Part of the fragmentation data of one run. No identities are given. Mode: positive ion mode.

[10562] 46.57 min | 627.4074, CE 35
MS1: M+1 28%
> 50 %: 300.1737 | 15–50 %: 413.3574 / 461.2277 / 496.2704 / 609.3707 | ≤ 15 %: 235.1548 / 390.2022 / 400.2299 / 433.2512 / 462.3428 / 478.3715 / 591.3760 / 608.4839

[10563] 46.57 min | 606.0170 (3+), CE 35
> 50 %: 562.4668 / 786.6221 / 843.1953 | 15–50 %: 737.1279 | ≤ 15 %: 311.1422 / 440.1371 / 441.1536 / 475.2728 / 524.7610 / 563.4731 / 587.3539 / 588.3691

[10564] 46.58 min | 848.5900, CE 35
> 50 %: 683.5320 / 717.4023 / 756.6711 / 783.4983 / 804.7444 / 830.5825 / 831.4582 / 839.9799 | 15–50 %: 457.3842 / 600.4659 / 610.9246 / 644.6971 / 706.3646 / 730.3688 / 733.0840 / 759.9946 / 765.9877 / 774.7816 / 784.7503 / 786.4999 / 792.8185 / 835.0292

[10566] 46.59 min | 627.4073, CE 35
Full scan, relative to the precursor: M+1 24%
> 50 %: 300.1914 | 15–50 %: 413.3768 / 496.2751 / 609.4023 | ≤ 15 %: 390.0713 / 400.1998 / 425.3062 / 433.1855 / 461.2187 / 462.1317 / 478.3219 / 591.3827 / 608.3367

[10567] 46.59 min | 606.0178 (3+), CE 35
> 50 %: 562.4241 / 786.6225 / 843.1609 | 15–50 %: 737.1188 | ≤ 15 %: 457.3053 / 474.0365 / 475.3021 / 524.8880 / 587.3886 / 588.3870 / 680.3581

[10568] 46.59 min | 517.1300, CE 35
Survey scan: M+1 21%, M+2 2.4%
> 50 %: 255.0799

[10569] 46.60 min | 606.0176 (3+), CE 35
> 50 %: 562.3292 / 786.4433 / 842.9645 | 15–50 %: 524.6254 / 736.9410 | ≤ 15 %: 245.2203 / 311.2589 / 440.2286 / 457.2250 / 474.1567 / 475.2759 / 563.0944 / 587.2854 / 588.3798 / 680.4846

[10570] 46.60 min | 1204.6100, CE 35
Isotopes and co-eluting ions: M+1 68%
> 50 %: 1000.3291 / 1018.5085 | 15–50 %: 887.1832 / 905.3898 | ≤ 15 %: 574.5244 / 687.2821 / 756.2640 / 772.0286 / 774.2010 / 788.4338 / 877.5444 / 883.4866 / 885.2412 / 887.8307 / 901.5552 / 925.6477 / 973.7528 / 990.2782 / 1081.7003 / 1165.7727 / 1185.4862 / 1186.6907

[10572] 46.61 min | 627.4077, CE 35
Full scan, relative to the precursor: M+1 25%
> 50 %: 300.1568 | 15–50 %: 413.2722 / 496.3491 / 609.2798 | ≤ 15 %: 282.2419 / 328.1910 / 425.3948 / 461.1877 / 462.2809 / 478.2686 / 591.3391

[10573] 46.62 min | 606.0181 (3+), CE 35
> 50 %: 562.2919 / 786.4629 / 842.9634 | 15–50 %: 736.9238 | ≤ 15 %: 440.2306 / 473.9918 / 475.1784 / 524.6816 / 563.0953 / 587.2955 / 588.3452 / 680.4733

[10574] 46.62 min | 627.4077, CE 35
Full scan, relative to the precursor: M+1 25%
> 50 %: 300.2018 | 15–50 %: 413.3224 / 496.2749 / 609.3983 | ≤ 15 %: 301.2100 / 414.4033 / 425.2483 / 478.2983 / 479.2897 / 497.2952 / 591.3668 / 592.4354 / 610.4224

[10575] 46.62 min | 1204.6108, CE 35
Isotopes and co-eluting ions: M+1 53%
> 50 %: 1000.3424 / 1018.3572 | 15–50 %: 887.2841 | ≤ 15 %: 574.2952 / 675.2471 / 756.2567 / 774.1727 / 788.2684 / 802.4669 / 871.4987 / 886.4536 / 901.3710 / 905.4446 / 919.3125 / 973.4657 / 982.4696 / 990.4215

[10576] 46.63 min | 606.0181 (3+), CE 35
> 50 %: 562.4969 / 786.6634 / 843.2431 | 15–50 %: 737.1031 | ≤ 15 %: 475.2665 / 524.8110 / 588.3536 / 680.9763 / 787.6250

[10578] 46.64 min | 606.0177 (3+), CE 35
> 50 %: 562.3097 / 786.4566 / 842.9512 | 15–50 %: 736.8941 | ≤ 15 %: 279.2817 / 440.2043 / 475.3306 / 524.6440 / 563.6397 / 587.3516 / 588.2996 / 680.4799

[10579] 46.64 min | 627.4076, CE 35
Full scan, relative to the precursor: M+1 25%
> 50 %: 300.1863 | 15–50 %: 413.3245 / 496.2780 / 609.3972 | ≤ 15 %: 301.2797 / 414.3091 / 478.2974 / 479.3776 / 497.4017 / 591.3926 / 592.4366 / 610.3466

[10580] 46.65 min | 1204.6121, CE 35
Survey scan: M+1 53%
> 50 %: 1000.4691 / 1018.4390 | 15–50 %: 774.2593 / 887.2657 / 905.4329 | ≤ 15 %: 675.1281 / 687.3178 / 689.3148 / 788.2833 / 792.3092 / 802.3255 / 806.2780 / 853.3807 / 869.2980 / 871.2939 / 885.2191 / 901.3929 / 903.1525 / 919.4725 / 972.7533 / 982.4896 / 990.5654

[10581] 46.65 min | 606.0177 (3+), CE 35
> 50 %: 562.4920 / 786.7413 | 15–50 %: 842.8976 / 843.7242 | ≤ 15 %: 475.2826 / 524.8438 / 563.9164 / 588.3407 / 680.6867 / 737.1838

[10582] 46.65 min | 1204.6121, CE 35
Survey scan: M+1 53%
> 50 %: 1000.3425 / 1018.3962 | 15–50 %: 887.3156 | ≤ 15 %: 675.1646 / 774.2753 / 788.4196 / 802.3206 / 886.7141 / 901.4075 / 905.3770 / 919.3531 / 973.4894 / 982.2852 / 990.4448 / 1001.4180 / 1019.5006

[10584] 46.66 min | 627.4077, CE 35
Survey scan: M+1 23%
> 50 %: 300.2212 | 15–50 %: 413.3446 / 496.2753 / 609.4133 | ≤ 15 %: 301.2258 / 414.3612 / 478.3567 / 497.4258 / 591.3480 / 592.3687 / 610.4651

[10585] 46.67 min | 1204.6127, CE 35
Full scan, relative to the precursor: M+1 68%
> 50 %: 1000.3389 / 1018.3892 | 15–50 %: 887.2631 | ≤ 15 %: 675.2089 / 687.3881 / 689.4334 / 774.2065 / 788.4531 / 802.3016 / 871.3881 / 885.4391 / 901.3315 / 905.3882 / 919.5228 / 973.4407 / 982.3702 / 990.3524 / 1001.4498 / 1019.3883

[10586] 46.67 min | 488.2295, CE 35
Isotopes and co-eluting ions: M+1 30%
> 50 %: 373.0924 | ≤ 15 %: 345.2249 / 471.3162

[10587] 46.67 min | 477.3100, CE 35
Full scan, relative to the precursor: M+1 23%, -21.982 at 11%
> 50 %: 265.2208 / 312.0457 | 15–50 %: 213.1199 / 267.1436 | ≤ 15 %: 166.0921 / 185.1222 / 231.1044 / 247.1022 / 346.1329 / 360.1751 / 431.2307 / 459.2957

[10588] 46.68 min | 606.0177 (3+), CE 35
> 50 %: 562.5163 / 786.7010 / 843.2613 | 15–50 %: 524.8609 / 737.1445 | ≤ 15 %: 475.3098 / 588.3411 / 680.5779 / 787.5584

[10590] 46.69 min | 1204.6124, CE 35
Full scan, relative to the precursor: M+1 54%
> 50 %: 1000.3545 / 1018.3855 | 15–50 %: 887.2604 | ≤ 15 %: 675.2404 / 689.3841 / 774.2466 / 802.4059 / 871.3376 / 885.3325 / 901.3938 / 905.4070 / 919.3789 / 973.4656 / 982.4879 / 990.4005 / 1019.4875

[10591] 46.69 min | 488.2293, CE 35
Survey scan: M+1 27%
> 50 %: 373.1426 | ≤ 15 %: 345.2439

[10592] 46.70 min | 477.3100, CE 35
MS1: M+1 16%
> 50 %: 265.1030 / 312.1646 | 15–50 %: 213.0369 / 267.1692 / 459.3326 | ≤ 15 %: 166.0958 / 185.1243 / 231.2123 / 246.9160 / 260.8827 / 284.2276 / 301.2584 / 311.1453 / 315.2065 / 346.1844 / 360.1168 / 431.1855

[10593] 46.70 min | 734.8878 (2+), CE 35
> 50 %: 716.4163 / 725.5492 | 15–50 %: 373.3795 / 569.3597 / 585.3325 / 586.3112 / 603.0043 / 610.9852 / 659.3531 / 669.2108 / 676.5383 / 695.1684 / 717.3264 / 771.4146 / 829.1176 / 887.6386 / 909.6375 | ≤ 15 %: 661.9583 / 690.2444 / 708.6934 / 803.2698 / 1107.4756

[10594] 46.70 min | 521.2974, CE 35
> 50 %: 279.1105 / 295.1445 / 390.1171 | 15–50 %: 243.1229 / 345.2324 / 503.2896 | ≤ 15 %: 215.1302 / 227.0338 / 233.1061 / 355.2532 / 356.1548 / 408.1842 / 475.2734

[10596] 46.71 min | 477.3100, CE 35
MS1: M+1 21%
> 50 %: 265.1347 / 312.0506 | 15–50 %: 213.0802 / 267.1281 | ≤ 15 %: 165.9875 / 185.1001 / 219.2262 / 231.0092 / 247.0987 / 346.1955 / 360.2222 / 431.3503 / 459.2929 / 467.8462

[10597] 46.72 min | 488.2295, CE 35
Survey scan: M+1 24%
> 50 %: 373.1229 | ≤ 15 %: 345.1301 / 471.2933

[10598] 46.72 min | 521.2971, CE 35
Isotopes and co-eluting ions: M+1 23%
> 50 %: 279.1295 / 295.1385 / 390.0995 | 15–50 %: 243.0603 / 503.3040 | ≤ 15 %: 215.0093 / 227.0772 / 345.1478 / 355.2123 / 356.2537 / 372.1001 / 408.3220 / 475.3140

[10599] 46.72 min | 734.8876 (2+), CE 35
> 50 %: 603.3708 / 716.4760 | 15–50 %: 375.0684 / 553.2160 / 569.3771 / 573.3564 / 585.4322 / 617.4783 / 638.3430 / 644.3916 / 645.2413 / 668.4622 / 669.0975 / 686.2296 / 690.4211 / 691.6339 / 717.5134 / 718.6017 / 725.3133 / 726.0493 / 846.3413 / 952.7729

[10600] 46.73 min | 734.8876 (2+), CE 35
> 50 %: 604.2719 / 629.4855 / 717.3578 / 840.4892 | 15–50 %: 586.3130 / 630.5092 / 689.5220 / 710.4171 / 718.2602 / 841.4277 / 955.6047 | ≤ 15 %: 515.4444 / 523.2333 / 570.4598 / 603.3668 / 618.7040 / 670.5447 / 691.3715 / 722.4068 / 853.2986 / 954.4807 / 1191.7112

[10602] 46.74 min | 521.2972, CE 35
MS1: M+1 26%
> 50 %: 279.1124 / 390.1252 | 15–50 %: 243.1059 / 295.2008 / 503.3171 | ≤ 15 %: 215.0684 / 227.1344 / 345.1545 / 408.1743 / 475.2748 / 502.6832

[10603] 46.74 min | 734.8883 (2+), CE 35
> 50 %: 603.4205 / 716.2820 | 15–50 %: 553.3754 / 602.2650 / 617.3121 / 659.9199 / 668.7739 / 690.5606 / 717.3121 / 721.4254 / 725.6199 / 820.1356 | ≤ 15 %: 508.4371 / 586.2861 / 619.3957 / 629.7878 / 659.1102 / 696.0240 / 712.7295 / 723.3818 / 795.3547 / 838.7463

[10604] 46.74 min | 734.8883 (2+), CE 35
> 50 %: 629.4827 / 840.2664 | 15–50 %: 603.9063 / 604.6213 / 630.3444 / 717.5882 / 841.3954 | ≤ 15 %: 475.6422 / 515.3582 / 586.0464 / 616.3700 / 620.3840 / 673.7009 / 690.8332 / 710.2748 / 842.6968 / 854.0839 / 898.2326 / 954.7730 / 955.5998 / 1190.6154 / 1191.7330

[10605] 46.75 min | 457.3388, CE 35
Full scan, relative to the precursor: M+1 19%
> 50 %: 245.1749 / 326.1426 | 15–50 %: 213.0246 / 281.1014 / 325.3557 / 439.1908 / 448.1739 | ≤ 15 %: 211.0735 / 211.9644 / 231.2650 / 279.0663 / 286.7601 / 310.2828 / 313.3358 / 315.3168 / 340.2990 / 343.6991 / 358.3920 / 385.1795 / 386.3241 / 404.8329 / 443.3014

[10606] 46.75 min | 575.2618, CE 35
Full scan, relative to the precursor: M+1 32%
> 50 %: 460.1581 | 15–50 %: 302.1575 / 459.2784 | ≤ 15 %: 274.1171 / 285.1024 / 343.1188 / 415.2900 / 431.1984 / 557.3392

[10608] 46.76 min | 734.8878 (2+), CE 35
> 50 %: 456.7319 / 475.5773 / 586.6065 / 598.2465 / 604.3777 / 621.2364 / 629.4165 / 652.9861 / 689.8714 / 694.6976 / 717.6474 / 1077.7727 / 1191.9028 | 15–50 %: 664.1347 / 711.5247 / 743.2988 / 840.3343 / 840.9373 / 841.7283 / 847.5805 / 904.6270 / 1119.5490

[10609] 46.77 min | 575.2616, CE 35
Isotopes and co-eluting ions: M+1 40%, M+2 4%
> 50 %: 460.2917 | 15–50 %: 302.1585 / 459.3425 | ≤ 15 %: 274.0991 / 285.1964 / 343.1921 / 415.1358 / 431.2589 / 432.1845 / 557.3943

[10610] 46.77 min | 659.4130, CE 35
> 50 %: 473.2991 | 15–50 %: 360.2258 / 445.2543 / 641.5410 | ≤ 15 %: 261.0941 / 315.2827 / 510.3368 / 527.8015 / 528.4586 / 570.6147 / 622.0040 / 623.3133 / 640.9312 / 647.0043

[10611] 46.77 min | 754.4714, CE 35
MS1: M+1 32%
> 50 %: 328.1902 / 623.4672 / 736.3560 | 15–50 %: 427.2579 / 607.7766 / 608.4335 / 689.6967 / 725.1152 | ≤ 15 %: 399.4357 / 450.5126 / 478.4740 / 506.2103 / 508.3271 / 541.9218 / 571.4520 / 592.3538 / 638.2404 / 641.4692 / 655.5676 / 698.7964 / 720.6185 / 737.1295

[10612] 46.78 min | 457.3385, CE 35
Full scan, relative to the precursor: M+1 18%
> 50 %: 245.2384 / 326.2806 / 388.1311 / 429.4947 / 439.3906 | 15–50 %: 183.0566 / 211.1547 / 261.1081 / 279.2372 / 308.3599 / 342.4080 / 343.1864 / 344.1708 / 394.1733 / 399.8935 / 411.3556 / 435.3475 / 437.9175 / 440.3703 / 448.5066 / 449.2863 | ≤ 15 %: 303.0964

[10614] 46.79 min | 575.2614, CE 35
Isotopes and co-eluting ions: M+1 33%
> 50 %: 460.2579 | 15–50 %: 302.1640 / 459.3279 | ≤ 15 %: 274.1243 / 285.1228 / 415.1760 / 431.2294 / 557.4622

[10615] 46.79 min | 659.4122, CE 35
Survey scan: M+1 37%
> 50 %: 473.1780 | 15–50 %: 360.1854 / 445.2275 / 641.3740 | ≤ 15 %: 261.1530 / 342.1591 / 428.2490 / 510.3849 / 528.3533 / 623.3756 / 647.0479

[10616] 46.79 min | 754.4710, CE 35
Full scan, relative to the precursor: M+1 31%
> 50 %: 347.0129 / 464.2761 / 474.4752 / 538.1362 / 623.4184 / 633.6933 / 641.4348 / 655.4059 / 676.1357 / 718.7070 / 737.3634 | 15–50 %: 328.3366 / 409.2320 / 439.0513 / 510.2706 / 546.5616 / 572.5280 / 633.0429 / 697.0487 / 719.7050 / 724.3036 / 736.3394

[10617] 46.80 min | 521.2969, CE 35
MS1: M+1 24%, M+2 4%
> 50 %: 279.1450 / 390.1497 | 15–50 %: 243.0315 / 280.2422 / 295.1624 / 391.1459 / 503.2413 / 504.3259 | ≤ 15 %: 244.1658 / 286.0765 / 296.2433 / 345.2559 / 346.3090 / 408.1164 / 475.2186 / 476.2681

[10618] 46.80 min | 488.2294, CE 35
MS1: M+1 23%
> 50 %: 374.0947 | 15–50 %: 373.1626 | ≤ 15 %: 263.2000 / 346.2641

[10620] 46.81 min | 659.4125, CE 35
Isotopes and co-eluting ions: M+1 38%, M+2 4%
> 50 %: 473.1959 | 15–50 %: 360.1805 / 445.2459 / 528.3995 / 641.3480 | ≤ 15 %: 261.1616 / 342.1357 / 399.2095 / 510.2772 / 623.4875 / 647.0711

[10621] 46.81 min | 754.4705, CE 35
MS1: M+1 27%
> 50 %: 328.1381 / 427.2209 / 623.3325 | 15–50 %: 399.1281 / 736.6900 | ≤ 15 %: 314.1526 / 365.3251 / 411.0424 / 491.1245 / 506.2108 / 510.2234 / 524.3088 / 527.3311 / 542.2268 / 568.3881 / 589.4911 / 595.5190 / 596.4822 / 605.2302 / 708.6431 / 718.6783 / 736.0601

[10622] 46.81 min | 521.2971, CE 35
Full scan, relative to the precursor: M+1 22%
> 50 %: 279.1447 / 390.1150 | 15–50 %: 243.0262 / 280.2241 / 391.1292 / 503.2632 / 504.3076 | ≤ 15 %: 215.0878 / 244.1665 / 261.1393 / 286.0443 / 295.1444 / 296.2552 / 345.1043 / 346.2504 / 475.2498 / 476.3995

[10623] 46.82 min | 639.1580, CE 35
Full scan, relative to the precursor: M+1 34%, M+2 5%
> 50 %: 279.2224 / 426.1942 | 15–50 %: 523.3169 / 620.3381 | ≤ 15 %: 260.9315 / 315.1240 / 374.2457 / 392.3335 / 429.4513 / 454.2362 / 457.2968 / 473.1555 / 496.4844 / 508.4761 / 564.7973 / 566.4016 / 592.7266 / 599.3417 / 604.7335 / 618.9804 / 621.4207 / 629.9641

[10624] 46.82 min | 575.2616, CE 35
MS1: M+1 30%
> 50 %: 460.1492 | 15–50 %: 302.1536 / 461.1440 | ≤ 15 %: 274.1109 / 285.1959 / 303.2410 / 415.2099 / 416.2773

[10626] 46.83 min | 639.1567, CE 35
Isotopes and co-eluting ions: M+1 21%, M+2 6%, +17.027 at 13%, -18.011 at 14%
> 50 %: 279.1754 / 426.2224 | 15–50 %: 620.3367 | ≤ 15 %: 201.0883 / 280.0859 / 316.2365 / 360.2809 / 392.2497 / 427.3588 / 435.1710 / 457.2543 / 473.0677 / 489.2743 / 521.5560 / 523.2764 / 539.4507 / 563.2119 / 594.9363 / 600.9551 / 621.3864 / 622.4230 / 629.5906

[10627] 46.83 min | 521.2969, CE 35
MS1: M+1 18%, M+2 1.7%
> 50 %: 279.1519 / 390.1174 | 15–50 %: 243.0368 / 280.1662 / 295.1762 / 391.2238 / 503.2956 / 504.2675 | ≤ 15 %: 215.2550 / 244.0851 / 258.1691 / 286.1448 / 296.2534 / 345.2095 / 346.2734 / 357.1437 / 408.1996 / 475.2148 / 476.2871

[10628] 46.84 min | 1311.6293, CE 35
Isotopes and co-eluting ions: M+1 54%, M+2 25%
> 50 %: 922.3848 / 1033.3717 / 1098.6072 / 1267.1729 | 15–50 %: 466.4724 / 630.6334 / 647.0564 / 855.9603 / 876.4056 / 923.1888 / 937.5815 / 1001.2798 / 1064.2281 / 1076.7726 / 1088.1814 / 1149.5249 / 1168.9623 / 1179.6854 / 1238.6539 / 1244.5798 / 1284.5216 / 1293.6221

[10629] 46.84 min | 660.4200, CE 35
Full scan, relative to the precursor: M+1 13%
> 50 %: 473.1907 / 474.2991 | 15–50 %: 360.1028 / 361.2426 / 445.2284 / 446.2854 / 528.2420 / 529.4024 / 641.3921 / 642.4145 | ≤ 15 %: 261.0977 / 262.2045 / 316.2805 / 342.2344 / 399.1993 / 400.1729 / 510.3265 / 511.2759 / 545.1841 / 570.3742 / 571.4224 / 624.3771

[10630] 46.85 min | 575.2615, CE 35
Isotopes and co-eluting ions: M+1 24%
> 50 %: 460.1272 | 15–50 %: 302.1629 / 461.1584 | ≤ 15 %: 274.0872 / 285.1196 / 303.2452 / 343.0501 / 415.2033 / 416.1880 / 557.3871

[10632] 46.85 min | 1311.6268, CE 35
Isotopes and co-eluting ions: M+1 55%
> 50 %: 1098.5413 / 1242.7214 / 1292.7283 | 15–50 %: 463.5530 / 513.9168 / 596.2107 / 684.4680 / 716.5403 / 918.8538 / 959.5652 / 963.1315 / 1024.0018 / 1077.2699 / 1084.4176 / 1099.5348 / 1142.7693 / 1175.3876 / 1177.9996 / 1212.7401 / 1223.7625 / 1289.7590 / 1293.5286

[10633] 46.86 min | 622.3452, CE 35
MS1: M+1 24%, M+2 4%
> 50 %: 491.2152 | 15–50 %: 344.1594 / 408.2797 / 463.2140 / 473.2354 / 586.2198 / 604.3428 | ≤ 15 %: 187.1898 / 215.0088 / 277.1511 / 279.1562 / 326.1057 / 390.1293 / 446.2881 / 576.2335 / 603.4971

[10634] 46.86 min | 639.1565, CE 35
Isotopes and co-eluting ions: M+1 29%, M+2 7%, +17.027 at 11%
> 50 %: 279.1314 / 426.2464 | 15–50 %: 619.9030 / 620.6237 | ≤ 15 %: 196.9960 / 215.1628 / 328.2509 / 397.2126 / 409.6745 / 410.3170 / 437.2139 / 471.1542 / 507.2648 / 523.1537 / 526.4514 / 530.4030 / 558.4202 / 573.0333 / 573.7072 / 575.4220 / 592.3641 / 621.4745

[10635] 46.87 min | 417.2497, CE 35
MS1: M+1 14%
> 50 %: 286.1264 | 15–50 %: 258.2306 | ≤ 15 %: 368.3295 / 399.2860 / 400.3522

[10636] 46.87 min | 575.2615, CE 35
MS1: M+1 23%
> 50 %: 460.1742 | 15–50 %: 302.1873 / 461.1696 | ≤ 15 %: 274.1061 / 285.0969 / 303.1865 / 343.1715 / 415.1490 / 416.2266

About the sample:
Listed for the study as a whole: food metagenome, blank sample
Instrument: LTQ-FT (Thermo Fisher Scientific)
Sample: organism: food metagenome; food: Natto
Data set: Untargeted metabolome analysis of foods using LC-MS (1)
